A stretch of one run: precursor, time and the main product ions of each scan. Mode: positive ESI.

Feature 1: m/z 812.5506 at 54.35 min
93.070 : 29 / 95.085 : 50 / 97.065 : 27 / 107.085 : 26 /
109.101 : 35 / 120.966 : 49 / 121.101 : 36 / 125.000 : 63 /
135.117 : 27 / 146.982 : 658 / 184.073 : 999 / 185.077 : 99 /
186.078 : 64 / 207.998 : 133 / 279.268 : 178 / 605.551 : 26 /
629.490 : 140 / 753.482 : 63

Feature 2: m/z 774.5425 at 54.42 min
184.064 : 201 / 316.353 : 28 / 359.367 : 26 / 361.356 : 209 /
388.365 : 33 / 390.376 : 54 / 414.381 : 999 / 416.393 : 116 /
633.707 : 58 / 756.706 : 167

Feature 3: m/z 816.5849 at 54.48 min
184.069 : 999 / 506.569 : 39 / 550.498 : 175 / 631.752 : 206 /
675.716 : 45

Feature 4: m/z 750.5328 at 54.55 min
184.037 : 55 / 186.033 : 21 / 267.319 : 44 / 364.348 : 739 /
365.338 : 999 / 366.342 : 481 / 385.379 : 205 / 386.364 : 444 /
387.380 : 325 / 390.347 : 33 / 731.731 : 73 / 732.703 : 400

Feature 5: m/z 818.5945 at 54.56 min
184.059 : 999 / 185.045 : 235 / 185.980 : 64 / 507.568 : 39 /
550.490 : 30 / 551.560 : 117 / 552.515 : 74 / 759.780 : 89

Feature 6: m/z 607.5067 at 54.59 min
169.083 : 36 / 213.137 : 24 / 223.170 : 22 / 225.192 : 24 /
239.125 : 215 / 240.121 : 30 / 265.234 : 56 / 266.264 : 39 /
267.204 : 47 / 277.278 : 42 / 279.274 : 999 / 291.216 : 33 /
309.303 : 54 / 311.289 : 28 / 407.485 : 49 / 421.418 : 36 /
533.606 : 30 / 589.657 : 123

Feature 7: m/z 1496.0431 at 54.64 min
364.359 : 473 / 385.418 : 299 / 686.689 : 99 / 706.332 : 72 /
729.124 : 135 / 729.825 : 163 / 730.882 : 999 / 738.984 : 95 /
748.757 : 961 / 749.753 : 155 / 766.818 : 912 / 767.951 : 277 /
889.678 : 91 / 933.944 : 73 / 949.607 : 175 / 950.859 : 389 /
1166.760 : 177 / 1355.380 : 72

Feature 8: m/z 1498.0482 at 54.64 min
714.910 : 21 / 716.843 : 76 / 731.106 : 65 / 731.811 : 339 /
732.774 : 692 / 746.825 : 115 / 766.779 : 999 / 767.835 : 350 /
780.789 : 102 / 781.852 : 42 / 782.733 : 72 / 915.282 : 21 /
949.845 : 519 / 950.917 : 404 / 1439.360 : 76

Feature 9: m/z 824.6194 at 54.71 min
183.997 : 999 / 184.984 : 27 / 385.431 : 31 / 389.416 : 36 /
436.414 : 25 / 440.376 : 85 / 464.466 : 105 / 544.454 : 200 /
570.583 : 126 / 586.554 : 20 / 639.789 : 113 / 641.735 : 24 /
764.957 : 28 / 765.708 : 81 / 766.775 : 95 / 792.683 : 142 /
806.795 : 35

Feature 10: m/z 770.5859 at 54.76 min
184.041 : 786 / 185.043 : 332 / 186.046 : 280 / 187.037 : 52 /
386.332 : 50 / 487.346 : 23 / 505.376 : 51 / 527.539 : 40 /
528.509 : 72 / 529.474 : 79 / 530.413 : 21 / 629.651 : 169 /
647.672 : 96 / 710.688 : 31 / 727.644 : 999

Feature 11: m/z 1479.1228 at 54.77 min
713.872 : 102 / 720.841 : 83 / 721.781 : 72 / 731.858 : 225 /
732.963 : 290 / 733.772 : 459 / 735.808 : 64 / 746.888 : 470 /
747.950 : 781 / 748.863 : 307 / 761.489 : 73 / 762.256 : 64 /
787.916 : 105 / 917.008 : 63 / 929.806 : 517 / 930.842 : 999 /
931.946 : 556 / 1420.456 : 89

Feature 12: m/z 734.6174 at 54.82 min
125.000 : 36 / 184.073 : 999 / 185.077 : 182 / 186.078 : 143

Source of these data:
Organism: Papio anubis
Acquired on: LTQ Orbitrap Velos (Thermo Scientific)
Material: fetal cardiac tissue
Project: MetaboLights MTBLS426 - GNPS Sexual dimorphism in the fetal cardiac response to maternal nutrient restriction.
